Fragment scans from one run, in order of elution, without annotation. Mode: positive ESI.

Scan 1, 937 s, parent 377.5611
| Product m/z | Rel. Int. |
| :-: | :-: |
| 157.110 | 9 |
| 183.114 | 20 |
| 185.140 | 10 |
| 209.102 | 10 |
| 211.120 | 10 |
| 213.079 | 10 |
| 251.178 | 47 |
| 252.147 | 10 |
| 253.199 | 21 |
| 269.242 | 11 |
| 279.238 | 9 |
| 283.200 | 20 |
| 293.183 | 100 |
| 294.195 | 22 |
| 297.273 | 21 |
| 298.232 | 9 |
| 307.235 | 26 |
| 308.257 | 10 |

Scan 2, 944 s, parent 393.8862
| Product m/z | Rel. Int. |
| :-: | :-: |
| 134.122 | 15 |
| 199.092 | 7 |
| 211.155 | 7 |
| 213.112 | 3 |
| 239.140 | 3 |
| 251.158 | 7 |
| 253.109 | 3 |
| 267.163 | 23 |
| 268.142 | 100 |
| 269.150 | 36 |
| 270.088 | 3 |
| 283.238 | 5 |
| 291.200 | 3 |
| 309.166 | 7 |
| 322.210 | 5 |
| 323.218 | 8 |
| 335.227 | 13 |
| 375.275 | 5 |

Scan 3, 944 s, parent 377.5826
| Product m/z | Rel. Int. |
| :-: | :-: |
| 183.113 | 11 |
| 185.093 | 8 |
| 195.066 | 8 |
| 213.162 | 8 |
| 223.141 | 8 |
| 225.093 | 8 |
| 227.173 | 8 |
| 237.152 | 10 |
| 251.164 | 56 |
| 252.168 | 13 |
| 253.191 | 30 |
| 279.163 | 10 |
| 283.223 | 16 |
| 293.173 | 100 |
| 294.164 | 29 |
| 297.215 | 19 |
| 307.221 | 33 |
| 335.214 | 10 |

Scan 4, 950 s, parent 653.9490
| Product m/z | Rel. Int. |
| :-: | :-: |
| 271.140 | 7 |
| 313.173 | 40 |
| 314.182 | 4 |
| 317.147 | 6 |
| 318.191 | 3 |
| 329.137 | 19 |
| 330.117 | 3 |
| 371.208 | 100 |
| 372.197 | 20 |
| 373.196 | 4 |

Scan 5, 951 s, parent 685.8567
| Product m/z | Rel. Int. |
| :-: | :-: |
| 213.177 | 20 |
| 221.147 | 27 |
| 286.084 | 38 |
| 316.022 | 21 |
| 329.147 | 22 |
| 370.209 | 31 |
| 371.237 | 82 |
| 387.229 | 63 |
| 388.160 | 34 |
| 393.273 | 40 |
| 429.324 | 100 |
| 430.214 | 35 |
| 513.303 | 32 |
| 515.245 | 49 |
| 527.178 | 22 |
| 547.522 | 45 |
| 585.491 | 44 |
| 668.244 | 26 |

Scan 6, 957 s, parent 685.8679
| Product m/z | Rel. Int. |
| :-: | :-: |
| 232.022 | 3 |
| 327.772 | 3 |
| 329.141 | 11 |
| 330.093 | 5 |
| 371.273 | 30 |
| 372.185 | 7 |
| 387.201 | 20 |
| 389.203 | 4 |
| 428.287 | 3 |
| 429.255 | 100 |
| 430.274 | 15 |
| 431.270 | 4 |
| 458.147 | 3 |
| 543.241 | 3 |
| 569.241 | 3 |
| 615.511 | 2 |
| 645.742 | 2 |
| 683.298 | 3 |

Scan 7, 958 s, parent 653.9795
| Product m/z | Rel. Int. |
| :-: | :-: |
| 255.172 | 2 |
| 271.115 | 10 |
| 313.160 | 33 |
| 314.132 | 5 |
| 317.207 | 21 |
| 318.198 | 4 |
| 329.173 | 20 |
| 330.235 | 3 |
| 370.176 | 3 |
| 371.232 | 100 |
| 372.208 | 13 |
| 373.225 | 6 |
| 404.678 | 3 |
| 616.499 | 3 |
| 635.240 | 3 |

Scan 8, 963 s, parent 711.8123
| Product m/z | Rel. Int. |
| :-: | :-: |
| 318.091 | 4 |
| 329.195 | 15 |
| 330.232 | 4 |
| 371.225 | 35 |
| 372.251 | 7 |
| 387.226 | 28 |
| 388.234 | 5 |
| 429.245 | 100 |
| 430.250 | 22 |
| 431.206 | 3 |
| 664.421 | 3 |

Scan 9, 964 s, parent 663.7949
| Product m/z | Rel. Int. |
| :-: | :-: |
| 297.288 | 10 |
| 495.250 | 18 |
| 496.181 | 8 |
| 496.324 | 3 |
| 549.257 | 3 |
| 551.323 | 70 |
| 552.312 | 34 |
| 553.326 | 4 |
| 607.306 | 100 |
| 608.344 | 28 |
| 609.475 | 3 |
| 617.310 | 4 |
| 618.392 | 3 |
| 623.315 | 4 |
| 644.493 | 3 |
| 645.406 | 5 |
| 646.460 | 4 |
| 647.267 | 3 |

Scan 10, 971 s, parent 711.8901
| Product m/z | Rel. Int. |
| :-: | :-: |
| 313.192 | 3 |
| 318.166 | 5 |
| 329.147 | 11 |
| 330.028 | 2 |
| 371.213 | 39 |
| 372.247 | 10 |
| 387.207 | 22 |
| 388.175 | 6 |
| 429.278 | 100 |
| 430.277 | 21 |
| 431.212 | 2 |

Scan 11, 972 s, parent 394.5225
| Product m/z | Rel. Int. |
| :-: | :-: |
| 134.093 | 50 |
| 199.089 | 13 |
| 211.129 | 15 |
| 251.159 | 15 |
| 253.167 | 10 |
| 267.139 | 23 |
| 268.168 | 100 |
| 269.122 | 57 |
| 282.135 | 24 |
| 293.219 | 15 |
| 311.202 | 30 |
| 322.160 | 14 |
| 323.241 | 35 |
| 324.195 | 8 |
| 335.213 | 22 |
| 336.364 | 8 |
| 375.288 | 12 |
| 377.316 | 24 |

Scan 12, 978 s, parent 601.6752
| Product m/z | Rel. Int. |
| :-: | :-: |
| 317.097 | 7 |
| 319.135 | 11 |
| 323.228 | 7 |
| 324.336 | 7 |
| 349.150 | 100 |
| 350.155 | 10 |
| 365.201 | 7 |
| 415.185 | 7 |
| 429.249 | 23 |
| 459.291 | 13 |
| 460.252 | 11 |
| 492.292 | 11 |
| 531.311 | 8 |
| 532.334 | 9 |
| 543.159 | 7 |
| 545.376 | 7 |
| 565.386 | 8 |
| 599.509 | 9 |

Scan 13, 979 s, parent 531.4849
| Product m/z | Rel. Int. |
| :-: | :-: |
| 195.063 | 100 |
| 251.028 | 38 |
| 293.102 | 17 |
| 349.138 | 68 |
| 359.203 | 34 |
| 403.334 | 19 |
| 435.438 | 16 |
| 472.205 | 22 |
| 483.115 | 21 |
| 487.334 | 25 |
| 493.395 | 77 |
| 494.375 | 38 |
| 511.377 | 17 |
| 512.332 | 20 |
| 513.320 | 37 |
| 514.312 | 36 |
| 515.304 | 19 |
| 529.326 | 33 |

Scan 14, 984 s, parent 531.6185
| Product m/z | Rel. Int. |
| :-: | :-: |
| 195.062 | 36 |
| 251.086 | 18 |
| 253.098 | 14 |
| 275.087 | 12 |
| 286.177 | 12 |
| 307.081 | 12 |
| 349.150 | 100 |
| 367.327 | 14 |
| 396.244 | 19 |
| 419.240 | 11 |
| 473.274 | 18 |
| 484.434 | 13 |
| 485.241 | 16 |
| 502.417 | 19 |
| 512.374 | 16 |
| 513.308 | 15 |
| 514.440 | 31 |
| 515.357 | 28 |

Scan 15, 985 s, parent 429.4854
| Product m/z | Rel. Int. |
| :-: | :-: |
| 165.025 | 52 |
| 189.043 | 26 |
| 203.167 | 35 |
| 219.046 | 25 |
| 226.842 | 27 |
| 261.062 | 90 |
| 271.068 | 27 |
| 286.965 | 43 |
| 301.086 | 23 |
| 309.274 | 65 |
| 311.295 | 100 |
| 362.810 | 27 |
| 369.131 | 33 |
| 385.306 | 24 |
| 402.660 | 31 |
| 409.234 | 36 |
| 411.408 | 68 |
| 412.223 | 49 |

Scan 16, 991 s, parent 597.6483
| Product m/z | Rel. Int. |
| :-: | :-: |
| 255.101 | 29 |
| 256.183 | 3 |
| 271.080 | 15 |
| 272.135 | 3 |
| 313.139 | 100 |
| 314.174 | 11 |
| 315.176 | 2 |
| 325.142 | 2 |
| 340.374 | 15 |
| 341.223 | 4 |
| 343.199 | 4 |
| 423.303 | 3 |
| 429.388 | 2 |
| 521.329 | 5 |
| 529.319 | 4 |
| 579.389 | 5 |
| 580.466 | 3 |
| 581.403 | 2 |

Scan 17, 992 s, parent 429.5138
| Product m/z | Rel. Int. |
| :-: | :-: |
| 165.035 | 24 |
| 226.859 | 66 |
| 259.228 | 20 |
| 261.060 | 89 |
| 274.170 | 22 |
| 303.196 | 28 |
| 305.053 | 26 |
| 309.262 | 53 |
| 311.260 | 59 |
| 325.355 | 31 |
| 341.678 | 30 |
| 362.726 | 52 |
| 382.681 | 20 |
| 383.378 | 23 |
| 409.416 | 25 |
| 410.255 | 38 |
| 411.152 | 100 |
| 412.275 | 23 |

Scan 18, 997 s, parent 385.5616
| Product m/z | Rel. Int. |
| :-: | :-: |
| 109.115 | 11 |
| 123.119 | 5 |
| 159.134 | 6 |
| 163.174 | 6 |
| 187.135 | 7 |
| 201.094 | 11 |
| 205.132 | 6 |
| 213.137 | 7 |
| 227.128 | 8 |
| 241.169 | 19 |
| 255.188 | 21 |
| 256.150 | 6 |
| 259.182 | 6 |
| 273.213 | 6 |
| 283.205 | 8 |
| 311.239 | 8 |
| 367.314 | 100 |
| 368.300 | 35 |

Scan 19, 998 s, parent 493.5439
| Product m/z | Rel. Int. |
| :-: | :-: |
| 269.082 | 15 |
| 381.241 | 100 |
| 382.225 | 21 |
| 383.246 | 2 |
| 475.367 | 4 |
| 476.439 | 2 |

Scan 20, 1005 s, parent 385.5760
| Product m/z | Rel. Int. |
| :-: | :-: |
| 109.077 | 14 |
| 159.140 | 11 |
| 163.049 | 10 |
| 173.069 | 14 |
| 187.026 | 10 |
| 201.130 | 10 |
| 203.130 | 10 |
| 213.082 | 9 |
| 215.095 | 11 |
| 217.104 | 16 |
| 227.130 | 14 |
| 241.153 | 31 |
| 255.225 | 19 |
| 283.258 | 8 |
| 311.142 | 10 |
| 325.299 | 8 |
| 367.330 | 100 |
| 368.284 | 35 |

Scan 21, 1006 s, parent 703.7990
| Product m/z | Rel. Int. |
| :-: | :-: |
| 259.147 | 6 |
| 351.147 | 5 |
| 389.209 | 5 |
| 419.135 | 47 |
| 420.209 | 11 |
| 421.311 | 7 |
| 444.991 | 5 |
| 489.805 | 7 |
| 513.272 | 7 |
| 566.765 | 7 |
| 569.326 | 100 |
| 570.384 | 18 |
| 571.408 | 8 |
| 583.366 | 6 |
| 635.448 | 6 |
| 666.991 | 11 |
| 684.418 | 8 |
| 685.339 | 9 |

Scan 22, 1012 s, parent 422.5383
| Product m/z | Rel. Int. |
| :-: | :-: |
| 120.123 | 3 |
| 134.110 | 28 |
| 135.098 | 2 |
| 148.089 | 10 |
| 195.070 | 3 |
| 296.182 | 7 |
| 322.241 | 10 |
| 323.276 | 3 |
| 336.264 | 100 |
| 337.256 | 40 |
| 338.296 | 6 |
| 350.294 | 8 |
| 377.152 | 2 |
| 379.331 | 2 |

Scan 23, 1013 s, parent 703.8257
| Product m/z | Rel. Int. |
| :-: | :-: |
| 419.171 | 78 |
| 535.166 | 23 |
| 554.276 | 90 |
| 555.196 | 23 |
| 567.251 | 20 |
| 569.367 | 100 |
| 570.517 | 22 |
| 579.502 | 20 |
| 656.333 | 23 |
| 656.683 | 21 |
| 671.397 | 17 |
| 683.655 | 17 |
| 684.450 | 34 |
| 685.538 | 18 |
| 686.484 | 47 |
| 687.418 | 23 |
| 701.405 | 17 |
| 701.574 | 27 |

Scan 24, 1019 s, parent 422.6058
| Product m/z | Rel. Int. |
| :-: | :-: |
| 134.056 | 13 |
| 148.103 | 9 |
| 296.222 | 3 |
| 322.254 | 10 |
| 323.223 | 4 |
| 336.245 | 100 |
| 337.236 | 37 |
| 338.288 | 5 |
| 350.247 | 9 |
| 351.281 | 6 |
| 364.263 | 2 |

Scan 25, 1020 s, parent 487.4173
| Product m/z | Rel. Int. |
| :-: | :-: |
| 175.148 | 18 |
| 189.215 | 18 |
| 190.973 | 18 |
| 231.038 | 14 |
| 257.097 | 19 |
| 274.191 | 13 |
| 305.122 | 100 |
| 311.141 | 14 |
| 342.118 | 16 |
| 346.155 | 15 |
| 399.122 | 13 |
| 437.328 | 18 |
| 441.340 | 15 |
| 468.363 | 21 |
| 469.300 | 14 |
| 470.422 | 27 |
| 471.376 | 18 |
| 485.221 | 15 |

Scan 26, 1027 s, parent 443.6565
| Product m/z | Rel. Int. |
| :-: | :-: |
| 165.209 | 12 |
| 226.866 | 11 |
| 245.113 | 14 |
| 261.097 | 100 |
| 263.012 | 11 |
| 275.120 | 16 |
| 277.049 | 15 |
| 306.848 | 22 |
| 308.800 | 26 |
| 311.170 | 11 |
| 330.266 | 17 |
| 383.009 | 10 |
| 398.996 | 10 |
| 399.176 | 16 |
| 424.358 | 20 |
| 425.358 | 27 |
| 427.191 | 21 |
| 428.414 | 13 |

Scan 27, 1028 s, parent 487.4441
| Product m/z | Rel. Int. |
| :-: | :-: |
| 175.029 | 11 |
| 191.158 | 16 |
| 203.160 | 15 |
| 299.274 | 14 |
| 305.153 | 100 |
| 307.090 | 15 |
| 317.122 | 10 |
| 340.241 | 11 |
| 359.277 | 17 |
| 371.216 | 13 |
| 413.121 | 17 |
| 425.304 | 11 |
| 428.392 | 25 |
| 439.400 | 10 |
| 442.391 | 33 |
| 469.306 | 36 |
| 471.269 | 19 |
| 485.413 | 15 |

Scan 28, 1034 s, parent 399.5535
| Product m/z | Rel. Int. |
| :-: | :-: |
| 199.098 | 39 |
| 215.147 | 36 |
| 217.105 | 100 |
| 225.012 | 35 |
| 242.294 | 32 |
| 245.020 | 33 |
| 311.160 | 36 |
| 327.399 | 53 |
| 378.779 | 37 |
| 379.243 | 32 |
| 379.993 | 44 |
| 381.307 | 64 |
| 382.346 | 47 |
| 389.012 | 44 |
| 390.197 | 42 |
| 391.690 | 67 |
| 392.891 | 34 |
| 394.244 | 60 |

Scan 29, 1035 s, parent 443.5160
| Product m/z | Rel. Int. |
| :-: | :-: |
| 159.036 | 9 |
| 261.109 | 100 |
| 299.104 | 10 |
| 311.264 | 9 |
| 317.058 | 10 |
| 325.335 | 8 |
| 331.159 | 10 |
| 339.232 | 9 |
| 385.120 | 9 |
| 397.325 | 9 |
| 410.221 | 8 |
| 414.420 | 9 |
| 423.311 | 27 |
| 424.472 | 12 |
| 425.000 | 8 |
| 425.371 | 18 |
| 426.398 | 11 |
| 427.348 | 14 |

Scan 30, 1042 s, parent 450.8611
| Product m/z | Rel. Int. |
| :-: | :-: |
| 134.077 | 47 |
| 190.134 | 81 |
| 194.020 | 10 |
| 210.075 | 13 |
| 235.021 | 8 |
| 250.169 | 12 |
| 266.163 | 9 |
| 282.255 | 9 |
| 306.206 | 42 |
| 307.244 | 10 |
| 308.242 | 14 |
| 312.344 | 20 |
| 322.231 | 100 |
| 323.250 | 26 |
| 338.213 | 9 |
| 378.269 | 19 |
| 379.274 | 33 |
| 394.362 | 13 |

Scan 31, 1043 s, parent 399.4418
| Product m/z | Rel. Int. |
| :-: | :-: |
| 130.107 | 31 |
| 142.163 | 29 |
| 196.940 | 32 |
| 217.051 | 100 |
| 244.112 | 42 |
| 311.275 | 44 |
| 327.400 | 71 |
| 329.142 | 34 |
| 341.206 | 39 |
| 381.234 | 43 |
| 390.237 | 34 |
| 390.979 | 51 |
| 391.915 | 35 |
| 392.670 | 69 |
| 393.845 | 43 |
| 395.446 | 36 |
| 397.405 | 40 |
| 397.899 | 32 |

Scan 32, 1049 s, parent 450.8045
| Product m/z | Rel. Int. |
| :-: | :-: |
| 134.074 | 56 |
| 135.124 | 14 |
| 190.135 | 87 |
| 191.128 | 16 |
| 210.097 | 19 |
| 282.171 | 13 |
| 306.124 | 36 |
| 310.122 | 14 |
| 312.357 | 50 |
| 322.212 | 100 |
| 323.204 | 31 |
| 324.184 | 15 |
| 339.250 | 13 |
| 378.330 | 31 |
| 379.352 | 32 |
| 380.355 | 15 |
| 394.355 | 14 |
| 433.409 | 16 |

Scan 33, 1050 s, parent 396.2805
| Product m/z | Rel. Int. |
| :-: | :-: |
| 130.173 | 74 |
| 134.078 | 10 |
| 142.913 | 4 |
| 268.131 | 5 |
| 269.188 | 10 |
| 282.184 | 4 |
| 284.272 | 12 |
| 311.190 | 7 |
| 322.218 | 4 |
| 323.212 | 8 |
| 324.219 | 2 |
| 340.375 | 100 |
| 341.335 | 23 |
| 348.230 | 5 |
| 349.227 | 5 |
| 377.244 | 14 |
| 378.983 | 3 |
| 394.353 | 4 |

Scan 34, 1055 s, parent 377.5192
| Product m/z | Rel. Int. |
| :-: | :-: |
| 183.098 | 11 |
| 185.118 | 7 |
| 197.082 | 7 |
| 199.130 | 7 |
| 213.171 | 7 |
| 227.172 | 9 |
| 237.146 | 9 |
| 251.172 | 43 |
| 252.152 | 9 |
| 253.167 | 22 |
| 269.210 | 13 |
| 279.160 | 9 |
| 283.204 | 16 |
| 293.218 | 100 |
| 294.192 | 24 |
| 297.174 | 14 |
| 307.216 | 21 |
| 321.222 | 7 |

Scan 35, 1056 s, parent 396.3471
| Product m/z | Rel. Int. |
| :-: | :-: |
| 130.153 | 68 |
| 134.122 | 56 |
| 142.942 | 58 |
| 211.161 | 15 |
| 269.155 | 32 |
| 270.186 | 13 |
| 282.229 | 16 |
| 284.304 | 16 |
| 310.226 | 13 |
| 311.226 | 64 |
| 312.197 | 13 |
| 323.180 | 30 |
| 324.274 | 19 |
| 340.355 | 100 |
| 341.314 | 22 |
| 377.265 | 57 |
| 378.194 | 15 |
| 394.271 | 28 |

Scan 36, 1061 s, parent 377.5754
| Product m/z | Rel. Int. |
| :-: | :-: |
| 183.101 | 13 |
| 197.115 | 6 |
| 199.152 | 7 |
| 213.144 | 8 |
| 227.137 | 10 |
| 237.123 | 7 |
| 251.162 | 42 |
| 252.148 | 13 |
| 253.156 | 30 |
| 269.223 | 7 |
| 279.178 | 8 |
| 283.238 | 12 |
| 293.170 | 100 |
| 294.164 | 26 |
| 297.240 | 9 |
| 307.219 | 16 |
| 311.163 | 6 |
| 335.251 | 9 |

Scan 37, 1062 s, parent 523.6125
| Product m/z | Rel. Int. |
| :-: | :-: |
| 207.084 | 27 |
| 282.218 | 29 |
| 283.149 | 25 |
| 327.077 | 31 |
| 330.851 | 25 |
| 388.822 | 29 |
| 422.339 | 36 |
| 423.837 | 31 |
| 457.554 | 30 |
| 473.404 | 24 |
| 477.466 | 32 |
| 478.406 | 35 |
| 480.407 | 25 |
| 483.161 | 42 |
| 495.390 | 31 |
| 502.241 | 27 |
| 504.488 | 100 |
| 507.213 | 40 |

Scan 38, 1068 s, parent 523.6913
| Product m/z | Rel. Int. |
| :-: | :-: |
| 212.110 | 18 |
| 283.105 | 27 |
| 306.821 | 47 |
| 308.823 | 23 |
| 330.768 | 26 |
| 388.769 | 24 |
| 442.402 | 18 |
| 454.700 | 40 |
| 477.109 | 27 |
| 477.404 | 21 |
| 482.103 | 16 |
| 501.533 | 20 |
| 503.406 | 17 |
| 504.323 | 29 |
| 505.387 | 32 |
| 505.945 | 30 |
| 506.471 | 100 |
| 507.294 | 37 |

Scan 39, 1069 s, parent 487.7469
| Product m/z | Rel. Int. |
| :-: | :-: |
| 203.088 | 32 |
| 217.113 | 20 |
| 219.020 | 25 |
| 266.092 | 18 |
| 305.159 | 100 |
| 339.184 | 25 |
| 345.192 | 36 |
| 348.208 | 18 |
| 360.740 | 22 |
| 375.173 | 18 |
| 413.158 | 69 |
| 415.138 | 57 |
| 465.427 | 19 |
| 468.288 | 26 |
| 469.385 | 35 |
| 470.101 | 25 |
| 471.415 | 41 |
| 477.295 | 21 |

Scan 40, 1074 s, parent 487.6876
| Product m/z | Rel. Int. |
| :-: | :-: |
| 180.883 | 38 |
| 189.079 | 37 |
| 218.972 | 33 |
| 245.152 | 32 |
| 276.057 | 27 |
| 305.114 | 54 |
| 306.142 | 43 |
| 338.730 | 29 |
| 339.146 | 29 |
| 347.133 | 30 |
| 372.265 | 28 |
| 413.183 | 100 |
| 414.192 | 42 |
| 415.190 | 64 |
| 446.160 | 40 |
| 467.291 | 47 |
| 469.400 | 82 |
| 471.332 | 63 |

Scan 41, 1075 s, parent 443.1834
| Product m/z | Rel. Int. |
| :-: | :-: |
| 261.112 | 100 |
| 306.788 | 70 |
| 311.152 | 31 |
| 313.743 | 33 |
| 400.051 | 75 |
| 401.119 | 57 |
| 402.071 | 66 |
| 419.102 | 54 |
| 419.725 | 38 |
| 420.834 | 65 |
| 421.139 | 56 |
| 421.956 | 47 |
| 423.365 | 40 |
| 423.807 | 30 |
| 424.109 | 34 |
| 425.217 | 47 |
| 427.253 | 38 |
| 431.774 | 36 |

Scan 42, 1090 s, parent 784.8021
| Product m/z | Rel. Int. |
| :-: | :-: |
| 336.868 | 39 |
| 355.116 | 38 |
| 413.141 | 100 |
| 599.489 | 59 |
| 654.459 | 41 |
| 699.390 | 43 |
| 720.397 | 47 |
| 736.770 | 46 |
| 738.618 | 43 |
| 739.410 | 49 |
| 740.435 | 38 |
| 759.848 | 85 |
| 761.742 | 70 |
| 762.469 | 58 |
| 764.387 | 38 |
| 767.584 | 71 |
| 769.794 | 74 |
| 775.145 | 42 |

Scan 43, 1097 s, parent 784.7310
| Product m/z | Rel. Int. |
| :-: | :-: |
| 393.303 | 38 |
| 502.227 | 36 |
| 599.457 | 75 |
| 628.464 | 33 |
| 684.511 | 59 |
| 690.653 | 40 |
| 723.638 | 39 |
| 739.282 | 100 |
| 741.409 | 59 |
| 757.008 | 53 |
| 761.712 | 52 |
| 763.752 | 59 |
| 764.976 | 77 |
| 765.706 | 90 |
| 766.243 | 48 |
| 766.789 | 34 |
| 770.272 | 48 |
| 779.548 | 86 |

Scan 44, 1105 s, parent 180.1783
| Product m/z | Rel. Int. |
| :-: | :-: |
| 119.996 | 46 |
| 137.991 | 8 |
| 147.022 | 16 |
| 150.013 | 23 |
| 153.038 | 41 |
| 155.909 | 36 |
| 159.926 | 100 |
| 160.929 | 8 |
| 163.960 | 8 |

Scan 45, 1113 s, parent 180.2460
| Product m/z | Rel. Int. |
| :-: | :-: |
| 120.029 | 26 |
| 137.963 | 10 |
| 147.984 | 15 |
| 149.998 | 16 |
| 153.085 | 79 |
| 158.850 | 13 |
| 159.942 | 100 |
| 160.952 | 50 |

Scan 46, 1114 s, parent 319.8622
| Product m/z | Rel. Int. |
| :-: | :-: |
| 160.025 | 4 |
| 161.988 | 28 |
| 189.970 | 12 |
| 191.980 | 13 |
| 192.980 | 4 |
| 194.002 | 3 |
| 230.178 | 4 |
| 273.126 | 4 |
| 273.932 | 3 |
| 287.014 | 5 |
| 288.096 | 11 |
| 289.024 | 5 |
| 290.096 | 100 |
| 290.979 | 3 |
| 291.819 | 7 |
| 299.823 | 7 |
| 300.183 | 9 |
| 302.068 | 5 |

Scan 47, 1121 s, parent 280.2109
| Product m/z | Rel. Int. |
| :-: | :-: |
| 120.095 | 4 |
| 121.138 | 2 |
| 147.984 | 5 |
| 153.074 | 10 |
| 168.050 | 2 |
| 180.029 | 100 |
| 182.052 | 17 |
| 230.072 | 3 |
| 248.081 | 3 |
| 249.115 | 4 |
| 252.100 | 6 |
| 275.923 | 2 |
| 276.758 | 2 |

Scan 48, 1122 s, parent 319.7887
| Product m/z | Rel. Int. |
| :-: | :-: |
| 159.989 | 7 |
| 161.968 | 35 |
| 189.988 | 15 |
| 191.984 | 26 |
| 244.039 | 7 |
| 244.977 | 5 |
| 272.080 | 6 |
| 282.933 | 6 |
| 288.087 | 12 |
| 289.773 | 10 |
| 290.067 | 100 |
| 291.118 | 6 |
| 291.874 | 11 |
| 294.827 | 4 |
| 295.802 | 9 |
| 299.756 | 4 |
| 300.286 | 8 |
| 301.199 | 8 |

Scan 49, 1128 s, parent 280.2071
| Product m/z | Rel. Int. |
| :-: | :-: |
| 120.046 | 4 |
| 148.066 | 4 |
| 149.014 | 3 |
| 153.011 | 13 |
| 154.019 | 2 |
| 180.052 | 100 |
| 181.049 | 3 |
| 182.014 | 15 |
| 230.050 | 5 |
| 248.085 | 3 |
| 249.056 | 2 |
| 252.059 | 4 |
| 257.973 | 2 |
| 275.876 | 2 |

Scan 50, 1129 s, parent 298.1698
| Product m/z | Rel. Int. |
| :-: | :-: |
| 152.994 | 4 |
| 180.039 | 57 |
| 181.080 | 3 |
| 182.122 | 4 |
| 252.119 | 3 |
| 278.194 | 2 |
| 280.049 | 100 |
| 281.010 | 4 |
| 286.271 | 2 |

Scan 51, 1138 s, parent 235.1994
| Product m/z | Rel. Int. |
| :-: | :-: |
| 129.038 | 10 |
| 149.047 | 26 |
| 159.004 | 14 |
| 163.126 | 13 |
| 173.014 | 38 |
| 176.016 | 11 |
| 176.933 | 19 |
| 187.928 | 7 |
| 189.064 | 83 |
| 191.053 | 56 |
| 192.027 | 64 |
| 193.000 | 8 |
| 202.897 | 8 |
| 206.956 | 22 |
| 207.128 | 9 |
| 213.901 | 11 |
| 216.973 | 100 |
| 218.010 | 21 |

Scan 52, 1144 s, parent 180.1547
| Product m/z | Rel. Int. |
| :-: | :-: |
| 105.022 | 4 |
| 119.998 | 14 |
| 123.018 | 8 |
| 133.990 | 4 |
| 138.896 | 4 |
| 148.057 | 11 |
| 149.017 | 4 |
| 150.053 | 7 |
| 152.989 | 29 |
| 155.975 | 4 |
| 158.983 | 26 |
| 159.932 | 100 |
| 160.892 | 5 |
| 177.960 | 2 |

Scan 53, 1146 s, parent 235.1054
| Product m/z | Rel. Int. |
| :-: | :-: |
| 135.024 | 12 |
| 149.014 | 5 |
| 159.030 | 16 |
| 163.081 | 9 |
| 172.990 | 20 |
| 175.086 | 7 |
| 175.972 | 8 |
| 189.067 | 100 |
| 191.057 | 47 |
| 192.046 | 10 |
| 193.039 | 21 |
| 205.149 | 8 |
| 207.059 | 7 |
| 214.967 | 7 |
| 217.041 | 68 |
| 219.075 | 6 |
| 219.986 | 6 |
| 224.804 | 5 |

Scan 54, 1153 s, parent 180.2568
| Product m/z | Rel. Int. |
| :-: | :-: |
| 109.021 | 7 |
| 113.897 | 5 |
| 120.103 | 31 |
| 123.139 | 12 |
| 124.022 | 5 |
| 137.834 | 8 |
| 138.982 | 8 |
| 148.056 | 18 |
| 153.030 | 28 |
| 158.919 | 12 |
| 159.906 | 100 |
| 160.949 | 17 |
| 161.828 | 18 |
| 165.025 | 3 |
| 176.116 | 5 |
| 177.975 | 11 |

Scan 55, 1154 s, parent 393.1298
| Product m/z | Rel. Int. |
| :-: | :-: |
| 148.966 | 29 |
| 199.163 | 9 |
| 211.096 | 11 |
| 225.144 | 7 |
| 227.160 | 8 |
| 239.134 | 5 |
| 249.107 | 6 |
| 267.116 | 14 |
| 268.144 | 100 |
| 269.120 | 42 |
| 279.002 | 22 |
| 309.167 | 8 |
| 335.217 | 20 |
| 352.125 | 6 |
| 364.996 | 7 |
| 370.034 | 12 |
| 375.324 | 5 |
| 376.208 | 6 |

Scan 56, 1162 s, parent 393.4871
| Product m/z | Rel. Int. |
| :-: | :-: |
| 134.099 | 6 |
| 149.933 | 9 |
| 173.111 | 8 |
| 199.191 | 7 |
| 211.110 | 8 |
| 249.096 | 7 |
| 251.174 | 8 |
| 267.131 | 12 |
| 268.157 | 100 |
| 269.093 | 33 |
| 323.193 | 7 |
| 335.262 | 19 |
| 336.236 | 6 |
| 352.052 | 5 |
| 364.981 | 7 |
| 369.000 | 6 |
| 369.874 | 9 |
| 370.084 | 7 |

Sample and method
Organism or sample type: Fungi
Instrument: amaZon X
Preparation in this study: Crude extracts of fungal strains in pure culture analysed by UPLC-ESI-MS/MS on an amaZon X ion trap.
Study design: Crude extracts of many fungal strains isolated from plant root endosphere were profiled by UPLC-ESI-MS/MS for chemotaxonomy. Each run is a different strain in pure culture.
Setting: root endosphere isolate
Material: crude extract of pure fungal culture
Method: UPLC-ESI-MS/MS, amaZon X
Project: Metabolomics-based chemotaxonomy of root endophytic fungi - UPLC-ESI-MS/MS dataset
Tags: Endophytes, Fungi
MassIVE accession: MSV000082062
